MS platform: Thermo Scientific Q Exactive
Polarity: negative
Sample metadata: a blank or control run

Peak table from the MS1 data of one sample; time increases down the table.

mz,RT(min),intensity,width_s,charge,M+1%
127.051,4.39,2.4e4,25,-,-
165.022,4.39,2.3e4,9,-,-
216.055,4.39,2.2e4,7,-,-
333.192,4.39,2.0e4,9,-,-
140.998,4.39,2.0e4,26,-,-
177.077,4.40,1.2e5,15,-,-
163.024,4.40,1.0e5,10,-,-
161.082,4.40,9.4e4,19,-,-
87.020,4.40,5.7e4,16,-,-
347.171,4.40,5.0e4,12,-,-
299.150,4.40,4.0e4,13,-,-
137.061,4.40,4.0e4,14,-,-
261.134,4.40,3.9e4,20,-,-
163.046,4.40,3.6e4,29,-,-
153.092,4.40,3.3e4,13,-,-
419.229,4.40,3.3e4,10,-,-
153.031,4.40,2.8e4,84,-,-
186.077,4.40,2.6e4,21,-,-
148.970,4.40,2.4e4,65,-,-
110.976,4.40,2.3e4,15,-,-
267.091,4.40,2.3e4,83,-,-
301.129,4.40,2.3e4,15,-,-
235.119,4.40,2.3e4,20,-,-
239.129,4.40,2.2e4,78,-,-
156.075,4.40,2.0e4,9,-,-
221.155,4.40,2.0e4,10,-,-
343.176,4.40,1.9e4,9,-,-
138.988,4.41,2.3e5,21,-,-
97.066,4.41,1.9e5,15,-,-
265.075,4.41,1.5e5,17,-,-
305.161,4.41,9.7e4,11,-,-
184.098,4.41,7.3e4,20,-,-
273.134,4.41,6.6e4,28,-,-
198.954,4.41,5.7e4,18,-,-
289.129,4.41,5.6e4,17,-,-
83.001,4.41,5.3e4,15,-,-
375.203,4.41,3.9e4,13,-,-
307.140,4.41,3.5e4,18,-,-
223.045,4.41,3.3e4,9,-,-
121.039,4.41,3.3e4,21,-,-
319.176,4.41,3.2e4,12,-,-
426.198,4.41,3.1e4,21,-,-
393.213,4.41,2.8e4,13,-,-
195.103,4.41,2.7e4,11,-,-
329.161,4.41,2.7e4,12,-,-
162.028,4.41,2.7e4,12,-,-
200.093,4.41,2.5e4,11,-,-
224.166,4.41,2.2e4,9,-,-
197.061,4.41,2.2e4,7,-,-
437.239,4.41,2.1e4,8,-,-
461.276,4.41,2.1e4,4,-,-
234.150,4.41,2.0e4,12,-,-
403.198,4.41,2.0e4,5,-,-
313.165,4.41,2.0e4,16,-,-
140.036,4.41,2.0e4,44,-,-
162.020,4.41,1.9e4,9,-,-
113.061,4.42,2.2e5,12,-,-
259.119,4.42,2.0e5,28,-,-
215.051,4.42,1.4e5,13,-,-
159.887,4.42,1.0e5,13,-,-
164.984,4.42,7.6e4,19,-,-
101.981,4.42,7.2e4,76,-,-
317.161,4.42,7.1e4,13,-,-
459.327,4.42,6.5e4,17,1,41
241.108,4.42,6.2e4,11,-,-
333.156,4.42,5.6e4,13,-,-
335.171,4.42,5.3e4,13,-,-
219.087,4.42,5.3e4,21,-,-
301.166,4.42,4.8e4,13,-,-
321.156,4.42,4.6e4,10,-,-
331.176,4.42,4.6e4,13,-,-
379.198,4.42,4.0e4,11,-,-
303.145,4.42,3.8e4,17,-,-
185.093,4.42,3.4e4,12,-,-
359.171,4.42,3.2e4,13,-,-
345.192,4.42,3.1e4,12,-,-
352.213,4.42,3.1e4,10,-,-
405.213,4.42,3.1e4,11,-,-
319.140,4.42,2.9e4,12,-,-
349.187,4.42,2.9e4,16,-,-
373.187,4.42,2.8e4,11,-,-
161.884,4.42,2.8e4,11,-,-
345.156,4.42,2.6e4,14,-,-
83.050,4.42,2.5e4,7,-,-
180.038,4.42,2.4e4,13,-,-
327.181,4.42,2.3e4,11,-,-
151.076,4.42,2.3e4,15,-,-
389.218,4.42,2.3e4,13,-,-
269.139,4.42,2.3e4,21,-,-
227.129,4.42,2.2e4,117,-,-
315.181,4.42,2.1e4,41,-,-
359.208,4.42,2.0e4,7,-,-
417.213,4.42,2.0e4,9,-,-
217.108,4.43,7.9e4,15,-,-
363.203,4.43,6.7e4,10,-,-
95.050,4.43,5.0e4,13,-,-
361.187,4.43,4.7e4,13,-,-
199.009,4.43,4.3e4,12,-,-
139.077,4.43,4.2e4,17,-,-
133.992,4.43,4.2e4,12,-,-
